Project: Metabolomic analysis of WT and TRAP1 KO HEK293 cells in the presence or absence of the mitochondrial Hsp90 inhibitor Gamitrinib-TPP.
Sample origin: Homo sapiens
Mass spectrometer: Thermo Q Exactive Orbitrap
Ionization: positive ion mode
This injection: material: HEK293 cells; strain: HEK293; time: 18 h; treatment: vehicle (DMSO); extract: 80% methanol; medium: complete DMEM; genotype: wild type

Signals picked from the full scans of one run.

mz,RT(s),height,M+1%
359.164,986,4.4e4,-
345.049,986,3.8e4,-
110.060,986,3.6e4,-
293.218,986,2.4e4,-
153.102,986,1.9e4,-
185.069,986,1.9e4,-
148.110,988,1.3e5,-
273.080,988,3.6e4,-
207.051,988,3.2e4,-
99.092,988,3.1e4,-
481.016,988,3.0e4,-
409.012,988,2.3e4,-
198.209,988,2.0e4,-
136.022,988,2.0e4,-
146.165,990,1.6e5,-
158.165,990,1.0e5,14
358.200,990,3.4e4,-
425.015,990,3.3e4,-
130.081,990,3.1e4,-
251.085,990,2.1e4,-
365.036,990,1.8e4,-
84.081,992,2.4e5,-
147.121,992,5.2e4,-
327.080,992,4.6e4,-
363.046,992,3.2e4,-
446.997,992,2.7e4,-
147.103,992,2.7e4,-
147.126,992,1.8e4,-
102.091,993,1.0e5,-
483.005,993,2.3e4,-
147.107,996,9.3e4,-
147.122,997,3.6e4,-
103.087,1002,1.5e5,-
127.112,1005,2.1e4,-
180.102,1006,2.4e4,-
133.086,1007,2.4e4,-
133.105,1007,2.4e4,-
171.138,1011,2.0e4,-
175.125,1013,2.1e5,-
392.288,1013,3.0e4,-
253.096,1013,2.8e4,-
366.881,1013,2.0e4,-
175.109,1014,9.5e4,-
180.904,1014,6.1e4,-
157.108,1014,2.7e4,-
127.061,1014,1.8e4,-
395.037,1015,1.7e4,-
295.078,1016,8.7e4,-
475.053,1016,5.8e4,-
175.106,1016,4.9e4,-
235.057,1016,2.3e4,-
415.036,1016,1.8e4,-
157.097,1018,2.6e4,-
213.075,1018,2.4e4,-
177.126,1018,2.0e4,-
184.046,1018,1.7e4,-
175.111,1019,2.5e5,-
175.104,1019,3.3e4,-
355.086,1020,3.0e4,-
173.104,1020,2.9e4,-
158.092,1022,2.5e5,7
70.065,1022,5.4e4,-
116.107,1022,4.2e4,-
237.196,1022,4.0e4,-
116.118,1022,3.2e4,-
339.041,1022,2.6e4,-
259.075,1022,2.4e4,-
174.088,1022,2.4e4,-
373.055,1022,2.1e4,-
146.092,1022,1.7e4,-
127.098,1023,1.0e5,-
317.060,1023,7.4e4,-
112.087,1023,5.3e4,-
98.060,1023,4.0e4,-
179.090,1023,2.9e4,-
131.118,1023,2.3e4,-
129.113,1023,2.2e4,-
164.143,1023,2.0e4,-
219.083,1024,1.7e5,-
117.102,1024,2.1e4,-
175.129,1025,1.5e5,-
175.131,1025,5.8e4,-
175.134,1025,3.3e4,-
128.082,1025,2.1e4,-
124.938,1027,1.8e4,-
193.002,1029,2.8e4,-
138.091,1033,7.3e4,-
127.087,1033,4.1e4,-
153.066,1035,1.8e4,-
243.983,1040,2.4e4,-
549.981,1045,2.5e4,-
665.128,1046,5.9e4,26
486.001,1046,3.3e4,-
403.997,1046,2.1e4,-
304.066,1048,1.1e5,14
464.018,1048,9.5e4,14
382.014,1048,3.5e4,-
410.004,1048,3.2e4,-
541.996,1048,2.4e4,-
286.056,1048,2.4e4,-
